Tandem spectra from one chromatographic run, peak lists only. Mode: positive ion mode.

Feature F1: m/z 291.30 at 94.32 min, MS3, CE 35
peak 147.0216 / 4, peak 148.8707 / 4, peak 165.2417 / 7, peak 217.2030 / 8, peak 247.2552 / 100

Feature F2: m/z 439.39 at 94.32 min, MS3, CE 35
peak 127.0450 / 4, peak 137.0546 / 21, peak 151.2054 / 5, peak 155.0600 / 100, peak 165.0588 / 8, peak 183.1582 / 18, peak 211.0660 / 95, peak 229.3107 / 10, peak 239.4356 / 6, peak 285.4821 / 5

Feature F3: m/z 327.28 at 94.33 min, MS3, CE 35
peak 94.7734 / 4, peak 98.9168 / 11, peak 136.9555 / 6, peak 155.0018 / 100

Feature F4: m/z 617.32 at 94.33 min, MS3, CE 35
peak 247.2817 / 26, peak 265.1986 / 14, peak 291.2407 / 100, peak 299.1790 / 25, peak 317.1765 / 28, peak 335.1957 / 65, peak 485.4020 / 13, peak 491.2871 / 45, peak 529.4255 / 40, peak 573.3589 / 29

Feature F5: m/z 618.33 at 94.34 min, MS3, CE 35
peak 220.9889 / 17, peak 247.2259 / 20, peak 291.2214 / 100, peak 292.2901 / 18, peak 309.0959 / 15, peak 335.0723 / 60, peak 491.2334 / 41, peak 529.4131 / 40, peak 530.3079 / 13, peak 573.3365 / 26

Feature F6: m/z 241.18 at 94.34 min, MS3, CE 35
peak 191.1176 / 25, peak 209.2240 / 100

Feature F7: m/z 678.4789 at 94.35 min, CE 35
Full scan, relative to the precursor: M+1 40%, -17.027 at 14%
peak 291.2778 / 6, peak 661.2927 / 100

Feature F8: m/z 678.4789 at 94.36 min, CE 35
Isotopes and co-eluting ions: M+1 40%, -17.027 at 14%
peak 291.2993 / 7, peak 661.3569 / 100, peak 662.4151 / 46

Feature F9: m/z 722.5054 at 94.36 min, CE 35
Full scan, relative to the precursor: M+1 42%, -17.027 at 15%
peak 291.2224 / 7, peak 309.1211 / 5, peak 335.1378 / 7, peak 579.2343 / 5, peak 661.3433 / 5, peak 705.3096 / 100

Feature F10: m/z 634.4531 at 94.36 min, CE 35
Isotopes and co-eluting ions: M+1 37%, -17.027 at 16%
peak 291.1835 / 4, peak 335.0986 / 4, peak 617.3439 / 84, peak 618.3289 / 100

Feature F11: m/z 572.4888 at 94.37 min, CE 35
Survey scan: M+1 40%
peak 299.2919 / 16, peak 327.2424 / 54, peak 355.3208 / 14, peak 383.3789 / 26, peak 411.4002 / 17, peak 439.4924 / 100

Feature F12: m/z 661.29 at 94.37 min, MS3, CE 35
peak 235.1071 / 29, peak 247.2137 / 19, peak 255.0892 / 18, peak 291.2866 / 100, peak 317.2775 / 40, peak 335.1866 / 67, peak 431.3032 / 26, peak 535.2656 / 52, peak 573.4212 / 31, peak 617.3415 / 64

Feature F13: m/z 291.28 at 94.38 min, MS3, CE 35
peak 146.9014 / 13, peak 149.0087 / 12, peak 165.1682 / 6, peak 219.3125 / 6, peak 247.3394 / 100

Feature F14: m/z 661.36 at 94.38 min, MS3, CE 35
peak 279.1741 / 20, peak 291.2538 / 100, peak 335.1163 / 50, peak 441.3519 / 16, peak 485.2844 / 15, peak 529.0921 / 24, peak 535.3703 / 35, peak 573.4460 / 27, peak 617.3323 / 59, peak 643.2525 / 25

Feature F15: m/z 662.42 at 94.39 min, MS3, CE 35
peak 291.2566 / 35, peak 292.2635 / 100, peak 300.4102 / 34, peak 309.3273 / 33, peak 335.2646 / 40, peak 336.1521 / 68, peak 362.2494 / 30, peak 573.6248 / 47, peak 574.4775 / 60, peak 617.4258 / 28

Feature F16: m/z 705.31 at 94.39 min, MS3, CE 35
peak 279.2654 / 34, peak 291.2315 / 100, peak 335.0717 / 99, peak 335.6823 / 34, peak 397.2653 / 42, peak 403.3922 / 29, peak 579.3619 / 39, peak 617.4558 / 30, peak 661.3234 / 68, peak 687.4059 / 27

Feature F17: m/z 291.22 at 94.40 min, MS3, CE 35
peak 147.0919 / 18, peak 165.2687 / 6, peak 178.5724 / 31, peak 247.2547 / 100

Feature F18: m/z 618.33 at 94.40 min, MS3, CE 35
peak 235.2143 / 27, peak 247.3159 / 32, peak 291.2220 / 100, peak 292.2901 / 57, peak 335.1211 / 66, peak 336.1038 / 50, peak 491.2111 / 59, peak 492.3033 / 35, peak 529.3083 / 35, peak 573.6937 / 35

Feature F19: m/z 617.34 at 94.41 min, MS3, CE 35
peak 247.1763 / 33, peak 254.9721 / 17, peak 265.2130 / 21, peak 291.1909 / 100, peak 309.1365 / 19, peak 317.3353 / 18, peak 335.1260 / 75, peak 491.1943 / 82, peak 529.4815 / 42, peak 573.3618 / 69

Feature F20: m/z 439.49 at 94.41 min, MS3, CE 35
peak 126.6939 / 6, peak 136.7698 / 15, peak 154.8627 / 71, peak 173.2136 / 5, peak 183.0472 / 24, peak 211.0119 / 100, peak 229.2486 / 6, peak 239.2943 / 12

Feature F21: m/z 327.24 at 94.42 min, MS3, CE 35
peak 94.9062 / 7, peak 99.0329 / 10, peak 137.2977 / 6, peak 155.0675 / 100

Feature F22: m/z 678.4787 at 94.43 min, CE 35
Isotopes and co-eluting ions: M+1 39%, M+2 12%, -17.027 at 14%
peak 291.2480 / 5, peak 661.3389 / 100, peak 662.4232 / 34

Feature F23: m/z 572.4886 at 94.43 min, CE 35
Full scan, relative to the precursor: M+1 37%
peak 299.2301 / 16, peak 327.3059 / 55, peak 355.3444 / 16, peak 383.3599 / 33, peak 411.3661 / 18, peak 439.4055 / 100

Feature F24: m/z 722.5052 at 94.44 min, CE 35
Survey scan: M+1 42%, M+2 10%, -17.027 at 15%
peak 291.2283 / 8, peak 335.1717 / 4, peak 705.3859 / 100

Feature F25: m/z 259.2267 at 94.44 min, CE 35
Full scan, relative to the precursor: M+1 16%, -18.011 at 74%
peak 241.0766 / 100

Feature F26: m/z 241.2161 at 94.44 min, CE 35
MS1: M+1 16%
peak 191.2346 / 34, peak 209.1445 / 100

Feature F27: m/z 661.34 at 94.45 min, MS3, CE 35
peak 247.3466 / 37, peak 291.2333 / 100, peak 309.1952 / 34, peak 323.3064 / 21, peak 335.2192 / 40, peak 403.4630 / 17, peak 535.1684 / 65, peak 573.0883 / 42, peak 617.3503 / 57, peak 643.1874 / 17

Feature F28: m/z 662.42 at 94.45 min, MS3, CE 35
peak 235.2389 / 20, peak 291.2722 / 100, peak 292.3193 / 74, peak 298.9665 / 17, peak 317.1411 / 39, peak 335.1216 / 24, peak 336.2673 / 22, peak 536.3122 / 56, peak 574.4099 / 49, peak 618.5074 / 62

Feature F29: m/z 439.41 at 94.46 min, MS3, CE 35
peak 126.9089 / 5, peak 137.2616 / 5, peak 155.0808 / 100, peak 164.9703 / 5, peak 182.9628 / 40, peak 201.0870 / 9, peak 211.2466 / 64, peak 239.1621 / 24

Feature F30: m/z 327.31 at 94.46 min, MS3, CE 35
peak 94.9644 / 13, peak 99.0117 / 27, peak 137.0891 / 6, peak 155.0205 / 100

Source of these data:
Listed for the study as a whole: food metagenome, blank sample
Instrument: LTQ-FT (Thermo Fisher Scientific)
Sample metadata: organism: food metagenome; food: Cheese (Parmesan)
Project: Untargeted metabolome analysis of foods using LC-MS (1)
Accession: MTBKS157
